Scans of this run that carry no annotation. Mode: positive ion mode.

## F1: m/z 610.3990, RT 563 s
610.3984 999
336.9293 65
216.9228 64
200.9515 707

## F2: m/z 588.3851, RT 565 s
588.3844 999
320.8614 6
252.8736 12
227.1994 10
226.9497 8
200.9507 11
184.8869 11

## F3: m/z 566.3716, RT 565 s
566.3708 999
227.1988 13
226.9516 29
158.9623 20
90.9767 7

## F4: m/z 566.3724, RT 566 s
566.3716 999
227.2011 9
226.9504 52
158.9638 44
90.9765 12

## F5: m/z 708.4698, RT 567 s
708.4724 999
560.8479 29
560.3499 71
559.8483 124
559.3433 138
370.8916 23
368.8846 41
336.9319 32
252.8734 27
232.9084 30
226.9520 79
226.8780 24
216.9186 39
200.9499 153
174.9520 27
158.9639 47
90.9763 35

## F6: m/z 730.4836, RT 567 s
730.4852 999
686.4490 62
581.8660 75
581.3608 59
456.8321 64
388.8533 152
362.9262 61
336.9207 64
322.8604 54
320.8640 186
252.8760 210
226.9497 310
216.9226 157
200.9517 133
158.9628 90

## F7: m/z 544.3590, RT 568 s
544.3579 999
294.8627 5
252.8781 7
227.1993 9
226.9498 5
216.9235 8
200.9531 10
184.8889 7

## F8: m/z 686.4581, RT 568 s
686.4568 999
684.4613 32
683.4487 33
538.3411 86
537.8377 113
537.3354 239
226.9485 161
218.9213 71
216.9225 176
200.9543 74
158.9649 184
90.9752 40

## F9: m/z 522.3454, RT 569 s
522.3450 999
320.8634 58
252.8784 67
227.2006 25
216.9254 25
200.9513 42
184.8869 125
182.8933 33
158.9594 41
90.9736 43

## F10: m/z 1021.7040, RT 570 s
1021.7019 999
226.9515 14
158.9630 6

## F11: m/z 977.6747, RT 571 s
977.6758 999
226.9511 7

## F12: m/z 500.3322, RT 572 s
500.3289 641
497.3790 43
252.8782 104
226.9500 550
226.8796 47
185.8888 48
184.8890 311
159.9702 44
158.9636 999
90.9756 510

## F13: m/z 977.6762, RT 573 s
977.6760 999
430.9151 6
362.9273 8
336.9273 7
226.9509 23
200.9531 5
158.9637 11

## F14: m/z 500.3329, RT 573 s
500.3317 214
497.3803 42
320.8644 46
252.8774 281
226.9500 481
185.8882 65
184.8887 357
158.9632 999
128.9548 45
90.9760 598

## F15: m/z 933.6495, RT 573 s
933.6498 999

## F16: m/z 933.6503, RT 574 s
933.6495 999
226.9503 5

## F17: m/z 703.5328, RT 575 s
703.5394 132
430.9151 79
362.9259 180
362.8490 46
294.9358 63
294.8688 41
252.8763 60
227.9574 84
226.9504 999
216.9220 45
200.9518 147
158.9633 370
90.9763 68

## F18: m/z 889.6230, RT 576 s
889.6231 999

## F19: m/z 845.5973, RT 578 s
845.5973 999

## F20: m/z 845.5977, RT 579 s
845.5975 999

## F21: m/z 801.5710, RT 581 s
801.5713 999

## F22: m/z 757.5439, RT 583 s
757.5452 999
226.9511 6

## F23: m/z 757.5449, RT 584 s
757.5448 999
226.9508 5

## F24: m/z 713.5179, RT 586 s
713.5179 999

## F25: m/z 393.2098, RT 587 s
393.2091 999
323.2576 62
158.9621 76
149.0222 63

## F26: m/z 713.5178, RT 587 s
713.5181 999

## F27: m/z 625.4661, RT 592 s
625.4656 999
623.0314 58
622.0297 212
558.0143 15
540.0056 36
477.9933 17
226.9502 30
216.9240 16
158.9631 16

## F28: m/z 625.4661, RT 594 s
625.4661 281
623.0320 253
622.0299 999
558.0206 40
540.0054 95
477.9885 63
226.9505 106
216.9212 65
158.9631 73

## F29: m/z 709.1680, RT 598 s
709.1622 999
707.4636 100
707.1748 70
446.9035 33
404.9159 59
368.8850 47
336.9254 143
320.8599 40
310.9253 64
310.8373 29
300.8970 29
232.9146 31
226.9505 173
216.9208 71
200.9503 479
184.8852 32
158.9631 119

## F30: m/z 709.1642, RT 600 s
709.1651 642
707.4632 147
707.1638 262
378.9158 62
368.8840 135
336.9265 172
310.9336 86
302.8940 57
300.8989 72
242.9410 63
242.8483 59
234.9049 91
232.9148 78
226.9500 313
216.9202 166
200.9515 999
174.9519 88
158.9639 166

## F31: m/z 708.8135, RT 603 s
707.1692 175
404.9187 70
378.9147 82
370.8830 54
336.9249 150
310.9258 67
300.8953 61
242.9405 93
232.9104 139
226.9517 470
218.9177 72
216.9252 102
200.9511 999
174.9539 107
158.9645 162

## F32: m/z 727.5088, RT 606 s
727.5060 999
725.4680 62
686.4385 80
685.4353 133
488.8843 61
394.8902 45
388.8474 91
336.9286 51
320.8632 190
252.8760 71
232.9086 56
226.9505 375
218.9171 110
216.9225 262
206.8992 49
200.9521 260
190.9265 46
158.9638 206
90.9751 69

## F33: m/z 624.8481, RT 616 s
623.0286 153
622.0287 999
540.0057 104
477.9874 45
226.9514 123
216.9230 70
158.9633 68

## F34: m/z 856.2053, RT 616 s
856.2065 999
854.5793 68
853.5656 118
582.8750 130
582.7868 63
514.8936 254
462.8727 76
456.8415 120
447.8189 61
446.8999 306
446.8227 79
430.9118 64
420.8831 170
412.8519 64
394.8817 75
378.9137 423
362.9225 180
352.8965 211
336.9247 74
320.8626 121
310.9275 519
294.9420 77
254.9055 68
242.9340 65
227.9524 101
226.9502 975
218.9201 78
216.9222 306
200.9549 363
174.9518 72
158.9630 266
90.9752 210
80.9478 66

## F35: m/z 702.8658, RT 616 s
430.9185 54
362.9262 129
294.9379 75
227.9566 53
226.9508 999
216.9223 54
200.9521 143
158.9626 272
90.9766 84

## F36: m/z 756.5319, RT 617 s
756.5266 867
556.8612 45
488.8958 45
420.8824 160
412.8533 40
378.9124 41
362.9246 121
352.8957 266
336.9274 69
294.9402 92
284.9122 49
232.9118 50
226.9514 999
218.9204 272
216.9218 646
200.9523 194
158.9635 425
90.9768 83
80.9474 40

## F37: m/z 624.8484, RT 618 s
623.0319 183
622.0284 999
558.0199 57
540.0076 128
226.9512 199
216.9215 96
158.9636 69

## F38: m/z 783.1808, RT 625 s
783.1871 999
781.5290 58
781.1880 143
446.9030 103
420.8779 77
404.9135 60
378.9171 168
362.9261 68
342.8651 75
336.9280 80
310.9259 135
294.9387 71
226.9516 878
216.9223 314
200.9513 304
174.9528 161
158.9627 235
90.9750 76

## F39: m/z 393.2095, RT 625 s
393.2095 999
391.2312 27
226.9518 48
158.9642 115
90.9773 79

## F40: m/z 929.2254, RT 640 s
929.2260 999
558.8602 44
530.8583 36
488.8713 72
462.8686 59
446.8971 51
430.9161 127
422.8798 82
420.8854 161
404.9172 59
394.8807 70
362.9293 93
354.8913 83
352.8948 167
336.9290 97
326.9003 92
294.9385 68
284.9179 47
226.9505 818
218.9182 83
216.9218 180
200.9496 134
158.9630 230
90.9750 137

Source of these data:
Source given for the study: Marine Sediment
Instrument: impact
Method: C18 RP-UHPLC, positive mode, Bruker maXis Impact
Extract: 50% methanol
Material: marine reef sediment
Title: SEED Sediment Samples Dec 2018
